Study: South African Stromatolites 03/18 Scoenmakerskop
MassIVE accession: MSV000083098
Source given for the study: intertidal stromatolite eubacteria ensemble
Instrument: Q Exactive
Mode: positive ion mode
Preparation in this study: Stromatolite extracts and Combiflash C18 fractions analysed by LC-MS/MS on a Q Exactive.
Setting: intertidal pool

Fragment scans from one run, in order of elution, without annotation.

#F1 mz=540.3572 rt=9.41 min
strong (>30%): 540.3571 211.0731 134.0702
medium (5-30%): 202.1333 497.3392 270.1951 429.2758 224.0815
weak (<5%): 165.0911 361.2141 225.0882 293.1516 200.9525 166.0957

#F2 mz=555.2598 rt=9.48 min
strong (>30%): 555.2621
medium (5-30%): 355.1286 323.1820
weak (<5%): 341.1162 225.7586 305.1779 98.0377

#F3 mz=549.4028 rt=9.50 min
strong (>30%): 181.0861
medium (5-30%): 377.3047 153.0912 107.0858
weak (<5%): 345.2775 141.0734 177.0913 121.0648 93.0700 81.0701 151.0761 99.0266 125.0964 193.0863

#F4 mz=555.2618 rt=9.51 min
strong (>30%): 555.2628 355.1294
medium (5-30%): 323.1840
weak (<5%): 459.2513 397.2300 119.0860 398.3140 197.1547

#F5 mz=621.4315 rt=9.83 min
strong (>30%): 621.4343
medium (5-30%): 515.3495
weak (<5%): 589.4014 251.1640 447.2916 430.2289 299.8779 234.0654 166.8868 215.1073 273.1891

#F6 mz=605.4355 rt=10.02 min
strong (>30%): 605.4393
medium (5-30%): 557.4707 587.4257 204.2074 369.3698 595.0543 187.8969 405.9113 227.2190

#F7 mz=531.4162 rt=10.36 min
strong (>30%): 531.4182
medium (5-30%): 91.9056 105.0008 95.0856 90.9767 81.0699 451.9713 362.9796 158.9642 253.1926 78.8753

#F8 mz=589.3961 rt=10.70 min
strong (>30%): 589.3929
medium (5-30%): 242.1279 333.1827
weak (<5%): 114.0869 194.0316 121.8742 133.1014 103.0345

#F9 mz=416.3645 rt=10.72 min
strong (>30%): 416.3651 151.0755 150.0677 191.1067
weak (<5%): 152.0833 122.0726 177.0912 163.0754 164.0833 205.1221 135.0804 107.0491 138.0680 123.0804

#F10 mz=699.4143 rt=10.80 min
strong (>30%): 699.4094
medium (5-30%): 419.3273 91.9042 196.2083
weak (<5%): 440.9523 109.1013 81.0703

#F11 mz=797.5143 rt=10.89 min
strong (>30%): 797.5157
medium (5-30%): 779.5041 749.5488
weak (<5%): 243.0629 745.5239 625.4226 344.2132 91.9050 219.0628 257.0785 746.5271 557.3582 489.3040 325.1407

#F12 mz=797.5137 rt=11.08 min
strong (>30%): 797.5109
medium (5-30%): 749.5493 779.4956 95.0856 761.1829 275.2262 179.0676 165.1637

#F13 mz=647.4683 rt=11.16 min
strong (>30%): 606.4368
medium (5-30%): 535.3347 323.1837 591.3975 605.4324 479.2693
weak (<5%): 75.0443 337.2001 500.3603 97.1012 123.1174 280.9774 81.0701 463.5622

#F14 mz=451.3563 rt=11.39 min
strong (>30%): 187.0755 451.3548
medium (5-30%): 185.0962 197.0959 227.1071 199.0758 171.0809 213.0905 95.0856 241.1230 211.1123 85.1014 223.1125 83.0858

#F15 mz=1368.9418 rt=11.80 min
strong (>30%): 495.2663 663.4539 551.3286 607.3914 439.2031
medium (5-30%): 383.1410
weak (<5%): 327.0768 1072.6761 1001.4026 502.1946 910.5557 543.5268 444.4427

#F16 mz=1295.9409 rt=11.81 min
strong (>30%): 495.2668 663.4528 664.4567 551.3289 496.2703 607.3894 439.2044 552.3311 165.1273 608.3943
medium (5-30%): 440.2065 383.1427 166.1310 91.9037

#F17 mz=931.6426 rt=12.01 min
strong (>30%): 931.6399
medium (5-30%): 341.2095 629.4178 93.0700 79.0545 95.0857 91.0543 91.9040 81.0702 681.4396 626.8760 107.0857 591.4316 443.0612

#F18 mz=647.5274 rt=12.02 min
strong (>30%): 647.5254
medium (5-30%): 81.0702 95.0856 109.1011 447.3410 439.3792 433.3314 135.1165 402.0399 627.3868
weak (<5%): 225.0897 240.0844 411.4999 256.9622

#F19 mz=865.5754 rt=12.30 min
strong (>30%): 865.5767
medium (5-30%): 847.5694 817.6141 91.9040 751.2375
weak (<5%): 757.3314 291.7667 369.4263 100.0789 292.2956 310.1624 116.1130

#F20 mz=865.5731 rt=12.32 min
strong (>30%): 865.5756
medium (5-30%): 847.5698 817.6106
weak (<5%): 459.5829 240.3282 205.7018 191.5154 104.2321 85.6012 81.6348

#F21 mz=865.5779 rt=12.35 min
strong (>30%): 865.5746
medium (5-30%): 817.6129 847.5654
weak (<5%): 243.0634 344.2137 775.5639 378.8534 148.8211 368.2714 91.9067

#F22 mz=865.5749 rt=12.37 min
strong (>30%): 865.5759
medium (5-30%): 847.5674 817.6115
weak (<5%): 276.1506 243.0634 273.0653 301.9180 208.2607 768.3481 270.0987 149.9365 255.0672 250.9978 171.0635

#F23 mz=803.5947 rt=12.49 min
strong (>30%): 623.5168 202.0602 803.5859
medium (5-30%): 203.0677 625.5309
weak (<5%): 91.9034 346.3092 182.9021 94.8917

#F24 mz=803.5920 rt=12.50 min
strong (>30%): 623.5167 202.0601
medium (5-30%): 203.0681
weak (<5%): 625.5372 266.9159 369.4153 425.8096 81.0703 218.7911 149.1342 374.4484

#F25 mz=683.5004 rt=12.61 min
strong (>30%): 683.5016
medium (5-30%): 151.0731 327.2295 215.1411 295.2031 343.2250
weak (<5%): 653.4927 358.2497 297.2192 247.1305 623.4876 125.0575 136.0493 651.4846

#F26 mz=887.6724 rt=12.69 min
strong (>30%): 887.6733
medium (5-30%): 341.2088 633.4484 91.9038 382.0855 81.0706 419.7414 95.0858 392.0714 393.3912
weak (<5%): 135.1164

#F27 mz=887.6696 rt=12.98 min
strong (>30%): 887.6703
medium (5-30%): 91.0542 81.0702 633.4470 341.2101 95.0858 105.0701 91.9028 107.0859 585.3863 79.0544 121.1015 879.5229 584.9094

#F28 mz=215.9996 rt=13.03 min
strong (>30%): 87.9771 173.9887
weak (<5%): 123.0805 175.0343 111.1171 91.9028 92.1033

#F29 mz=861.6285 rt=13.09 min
strong (>30%): 93.0699 95.0854 91.9026 287.1614 633.4484 341.2092 81.0701 107.0857 133.1013 607.4336 761.9973 538.3632 91.0544 609.0417

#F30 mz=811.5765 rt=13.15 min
strong (>30%): 811.5790
medium (5-30%): 93.0698 81.0702 561.3912 121.1016 91.9034 79.0544 91.0544 389.3149 95.0855 533.3605 493.3575 133.1019 567.4418

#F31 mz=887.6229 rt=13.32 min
strong (>30%): 887.6347
medium (5-30%): 639.4413 91.0544 93.0699 79.0543 105.0699 119.0856 341.2088 121.1014 81.0700 527.9150 95.0855 331.9651 585.3940

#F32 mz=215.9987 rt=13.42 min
strong (>30%): 87.9771 173.9887
weak (<5%): 192.9795 123.0806

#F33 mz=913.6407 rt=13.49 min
strong (>30%): 611.4102 317.2090 93.0699 91.0544 95.0854 79.0545 633.4462 107.0854 131.0852 81.0702 119.0852 133.1008 738.0794 910.4236

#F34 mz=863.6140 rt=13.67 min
strong (>30%): 863.6179
medium (5-30%): 587.4051 93.0703 613.4200 81.0704 79.0544 119.0852 95.0854 109.1016 91.0539 121.1014 166.1577
weak (<5%): 244.8231 148.1259

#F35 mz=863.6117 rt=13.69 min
strong (>30%): 863.6115
medium (5-30%): 93.0698 613.4249 79.0545 91.0546 121.1015 81.0699 293.7663 137.0656 395.0343 430.7270 98.0552

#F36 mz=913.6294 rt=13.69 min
strong (>30%): 913.6326
medium (5-30%): 611.4067 665.4569 91.0544 95.0857 502.3005 121.1011 145.0999 93.0703 578.1795 306.2883 126.1674

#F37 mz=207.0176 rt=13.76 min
strong (>30%): 115.9641 133.9747
medium (5-30%): 184.0016 165.9910 156.9908 116.9720
weak (<5%): 165.1136 155.9749 153.9590 138.9801 84.9458 207.0178 102.9563 148.0866
